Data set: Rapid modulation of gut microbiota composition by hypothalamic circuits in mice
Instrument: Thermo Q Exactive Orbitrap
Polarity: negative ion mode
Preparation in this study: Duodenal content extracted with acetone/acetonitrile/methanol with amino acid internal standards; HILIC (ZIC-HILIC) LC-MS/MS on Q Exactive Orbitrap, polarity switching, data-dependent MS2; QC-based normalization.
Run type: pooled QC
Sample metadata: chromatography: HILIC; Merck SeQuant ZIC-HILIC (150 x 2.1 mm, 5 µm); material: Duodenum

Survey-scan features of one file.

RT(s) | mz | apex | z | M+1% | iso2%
1577 | 213.9173 | 7.0e4 | - | - | -
1577 | 194.1042 | 6.9e4 | - | - | -
1577 | 282.8410 | 5.7e4 | - | - | -
1577 | 316.9102 | 4.2e4 | - | - | -
1577 | 130.9935 | 4.0e4 | - | - | -
1577 | 136.0528 | 2.9e4 | - | - | -
1581 | 185.8665 | 8.1e5 | - | - | -
1581 | 91.0276 | 4.2e5 | - | - | -
1581 | 158.8478 | 4.0e5 | - | - | -
1581 | 163.8739 | 1.2e5 | - | - | -
1581 | 187.1096 | 8.7e4 | - | - | -
1581 | 221.8428 | 7.9e4 | - | - | -
1581 | 157.8845 | 7.5e4 | - | - | -
1581 | 94.0121 | 6.0e4 | - | - | -
1581 | 238.9320 | 4.1e4 | - | - | -
1581 | 152.9970 | 3.6e4 | - | - | -
1581 | 265.9501 | 3.4e4 | - | - | -
1587 | 68.9954 | 4.4e5 | - | - | -
1587 | 141.8691 | 4.3e5 | - | - | -
1587 | 193.0363 | 5.1e4 | - | - | -
1587 | 249.9219 | 4.1e4 | - | - | -
1587 | 237.9508 | 3.9e4 | - | - | -
1590 | 161.8768 | 6.1e5 | - | - | -
1590 | 91.0280 | 4.2e5 | - | - | -
1590 | 213.8840 | 1.8e5 | - | - | -
1590 | 170.8850 | 9.6e4 | - | - | -
1590 | 327.2331 | 4.3e4 | - | - | -
1590 | 243.0625 | 4.1e4 | - | - | -
1593 | 180.9007 | 1.6e5 | - | - | -
1593 | 187.8531 | 1.0e5 | - | - | -
1593 | 61.9863 | 8.6e4 | - | - | -
1593 | 265.8505 | 7.1e4 | - | - | -
1593 | 192.8564 | 6.6e4 | - | - | -
1593 | 191.8632 | 5.4e4 | - | - | -
1593 | 403.3070 | 5.2e4 | - | - | -
1593 | 236.9537 | 5.0e4 | - | - | -
1593 | 190.8556 | 4.0e4 | - | - | -
1593 | 148.9813 | 3.7e4 | - | - | -
1593 | 184.9030 | 3.4e4 | - | - | -
1593 | 164.9390 | 2.9e4 | - | - | -
1593 | 160.9165 | 2.4e4 | - | - | -
1597 | 187.8734 | 1.0e5 | - | - | -
1597 | 165.8378 | 5.7e4 | - | - | -
1597 | 182.9739 | 4.8e4 | - | - | -
1597 | 188.9339 | 3.8e4 | - | - | -
1597 | 125.0258 | 3.5e4 | - | - | -
1597 | 114.0209 | 3.1e4 | - | - | -
1600 | 68.9958 | 5.1e5 | - | - | -
1600 | 91.0273 | 3.4e5 | - | - | -
1600 | 229.9375 | 4.0e4 | - | - | -
1600 | 173.0576 | 3.8e4 | - | - | -
1600 | 181.9008 | 3.4e4 | - | - | -
1600 | 169.0882 | 3.1e4 | - | - | -
1603 | 317.8304 | 1.2e5 | - | - | -
1603 | 235.9265 | 9.3e4 | - | - | -
1603 | 92.0107 | 9.0e4 | - | - | -
1603 | 73.9708 | 4.1e4 | - | - | -
1603 | 160.8802 | 3.7e4 | - | - | -
1603 | 219.0150 | 3.6e4 | - | - | -
1603 | 326.9033 | 3.3e4 | - | - | -
1603 | 193.8548 | 2.6e4 | - | - | -
1603 | 62.0014 | 2.5e4 | - | - | -
1606 | 146.9743 | 8.4e4 | - | - | -
1606 | 142.9830 | 6.9e4 | - | - | -
1606 | 165.0315 | 4.6e4 | - | - | -
1606 | 185.0938 | 3.7e4 | - | - | -
1610 | 235.9539 | 3.9e5 | - | - | -
1610 | 91.0284 | 2.6e5 | - | - | -
1610 | 183.0046 | 8.7e4 | - | - | -
1610 | 240.9111 | 8.4e4 | - | - | -
1610 | 187.9351 | 5.7e4 | - | - | -
1610 | 172.9423 | 5.1e4 | - | - | -
1610 | 459.8573 | 3.7e4 | - | - | -
1610 | 130.9935 | 3.7e4 | - | - | -
1610 | 293.8228 | 2.7e4 | - | - | -
1613 | 146.9607 | 7.9e4 | - | - | -
1613 | 147.9714 | 4.4e4 | - | - | -
1616 | 68.9958 | 5.1e5 | - | - | -
1616 | 112.0417 | 4.8e4 | - | - | -
1616 | 188.8586 | 4.2e4 | - | - | -
1616 | 157.9717 | 3.8e4 | - | - | -
1619 | 90.9985 | 2.9e5 | - | - | -
1619 | 146.9731 | 8.3e4 | - | - | -
1619 | 183.8494 | 3.1e4 | - | - | -
1619 | 238.8933 | 2.7e4 | - | - | -
1622 | 143.8662 | 3.0e5 | - | - | -
1622 | 182.9826 | 2.1e5 | - | - | -
1622 | 186.8649 | 1.5e5 | - | - | -
1622 | 138.0321 | 4.6e4 | - | - | -
1622 | 193.8801 | 4.3e4 | - | - | -
1622 | 134.0506 | 3.8e4 | - | - | -
1622 | 213.9115 | 3.5e4 | - | - | -
1622 | 82.9464 | 3.5e4 | - | - | -
1622 | 269.0874 | 3.3e4 | - | - | -
1622 | 190.8555 | 2.8e4 | - | - | -
1626 | 116.9299 | 1.8e5 | - | - | -
1626 | 66.0097 | 1.8e5 | - | - | -
1626 | 172.9588 | 8.8e4 | - | - | -
1626 | 253.8267 | 7.6e4 | - | - | -
1626 | 258.8188 | 6.8e4 | - | - | -
1626 | 224.8276 | 6.6e4 | - | - | -
1626 | 267.8475 | 6.4e4 | - | - | -
1626 | 261.8130 | 5.8e4 | - | - | -
1626 | 316.9104 | 5.2e4 | - | - | -
1626 | 193.8549 | 5.0e4 | - | - | -
1626 | 113.0258 | 4.4e4 | - | - | -
1626 | 210.8677 | 3.4e4 | - | - | -
1629 | 259.8158 | 3.3e5 | - | - | -
1629 | 219.8459 | 1.1e5 | - | - | -
1629 | 88.0046 | 5.7e4 | - | - | -
1629 | 163.9300 | 4.3e4 | - | - | -
1629 | 174.0418 | 4.0e4 | - | - | -
1632 | 374.8801 | 1.1e5 | - | - | -
1632 | 136.9111 | 6.2e4 | - | - | -
1632 | 145.8633 | 5.4e4 | - | - | -
1632 | 266.9247 | 5.1e4 | - | - | -
1632 | 486.8758 | 4.3e4 | - | - | -
1632 | 183.0555 | 4.0e4 | - | - | -
1632 | 224.9999 | 3.2e4 | - | - | -
1632 | 191.9299 | 2.9e4 | - | - | -
1635 | 68.9958 | 5.6e5 | - | - | -
1635 | 147.9642 | 1.3e5 | - | - | -
1635 | 201.1251 | 5.8e4 | - | - | -
1638 | 375.2759 | 6.8e4 | - | - | -
1638 | 178.9213 | 6.2e4 | - | - | -
1638 | 265.9116 | 4.9e4 | - | - | -
1638 | 338.8131 | 4.1e4 | - | - | -
1638 | 148.9812 | 3.5e4 | - | - | -
1638 | 392.8507 | 3.4e4 | - | - | -
1642 | 187.8736 | 6.6e4 | - | - | -
1642 | 187.0985 | 5.5e4 | - | - | -
1645 | 170.8718 | 1.5e5 | - | - | -
1645 | 181.9482 | 9.0e4 | - | - | -
1645 | 126.8823 | 8.0e4 | - | - | -
1645 | 237.8615 | 6.7e4 | - | - | -
1645 | 349.8581 | 6.4e4 | - | - | -
1645 | 199.0732 | 2.5e4 | - | - | -
1648 | 172.8688 | 9.5e4 | - | - | -
1648 | 91.9908 | 6.6e4 | - | - | -
1648 | 272.9117 | 4.7e4 | - | - | -
1648 | 207.8374 | 4.5e4 | - | - | -
1648 | 376.8766 | 4.2e4 | - | - | -
1648 | 127.8714 | 3.2e4 | - | - | -
1648 | 237.9506 | 3.2e4 | - | - | -
1651 | 68.9958 | 6.3e5 | - | - | -
1651 | 229.9375 | 6.8e4 | - | - | -
1651 | 113.0258 | 5.3e4 | - | - | -
1651 | 126.9062 | 5.2e4 | - | - | -
1651 | 282.9409 | 3.3e4 | - | - | -
1651 | 236.9537 | 3.3e4 | - | - | -
1651 | 195.9065 | 3.2e4 | - | - | -
1651 | 253.8350 | 2.4e4 | - | - | -
1654 | 218.8767 | 2.1e5 | - | - | -
1654 | 401.8989 | 1.3e5 | - | - | -
1654 | 264.8800 | 1.1e5 | - | - | -
1654 | 249.9219 | 1.0e5 | - | - | -
1654 | 90.9936 | 9.8e4 | - | - | -
1654 | 232.9321 | 7.9e4 | - | - | -
1654 | 417.8727 | 7.5e4 | - | - | -
1654 | 222.8303 | 7.3e4 | - | - | -
1654 | 187.8531 | 7.2e4 | - | - | -
1654 | 220.9272 | 5.8e4 | - | - | -
1654 | 327.2332 | 3.4e4 | - | - | -
1654 | 255.9220 | 3.4e4 | - | - | -
1654 | 118.0241 | 3.3e4 | - | - | -
1654 | 274.9951 | 2.8e4 | - | - | -
1654 | 160.9165 | 2.8e4 | - | - | -
1657 | 206.9224 | 1.8e5 | - | - | -
1661 | 363.8348 | 5.4e4 | - | - | -
1661 | 139.8739 | 3.1e4 | - | - | -
1661 | 177.9137 | 3.0e4 | - | - | -
1661 | 125.0258 | 2.6e4 | - | - | -
1664 | 90.9814 | 3.2e5 | - | - | -
1664 | 146.9733 | 9.4e4 | - | - | -
1664 | 138.8614 | 4.7e4 | - | - | -
1664 | 225.9268 | 3.5e4 | - | - | -
1667 | 182.9809 | 1.9e5 | - | - | -
1667 | 104.9551 | 1.5e5 | - | - | -
1667 | 390.8540 | 7.7e4 | - | - | -
1667 | 453.3049 | 5.7e4 | - | - | -
1667 | 204.9325 | 4.3e4 | - | - | -
1667 | 191.8631 | 3.9e4 | - | - | -
1667 | 219.0150 | 3.4e4 | - | - | -
1667 | 73.0297 | 3.3e4 | - | - | -
1667 | 61.9752 | 3.0e4 | - | - | -
1670 | 316.9212 | 3.3e5 | - | - | -
1670 | 91.0270 | 2.9e5 | - | - | -
1670 | 90.9805 | 2.4e5 | - | - | -
1670 | 208.9351 | 2.0e5 | - | - | -
1670 | 146.9606 | 9.6e4 | - | - | -
1670 | 92.0107 | 8.1e4 | - | - | -
1670 | 220.8735 | 7.0e4 | - | - | -
1670 | 280.8540 | 5.2e4 | - | - | -
1670 | 423.2751 | 5.2e4 | - | - | -
1670 | 154.8819 | 4.7e4 | - | - | -
1670 | 143.0362 | 3.5e4 | - | - | -
1670 | 136.9926 | 3.3e4 | - | - | -
1670 | 165.9070 | 2.7e4 | - | - | -
1670 | 213.1249 | 2.6e4 | - | - | -
1673 | 231.9438 | 8.6e5 | - | - | -
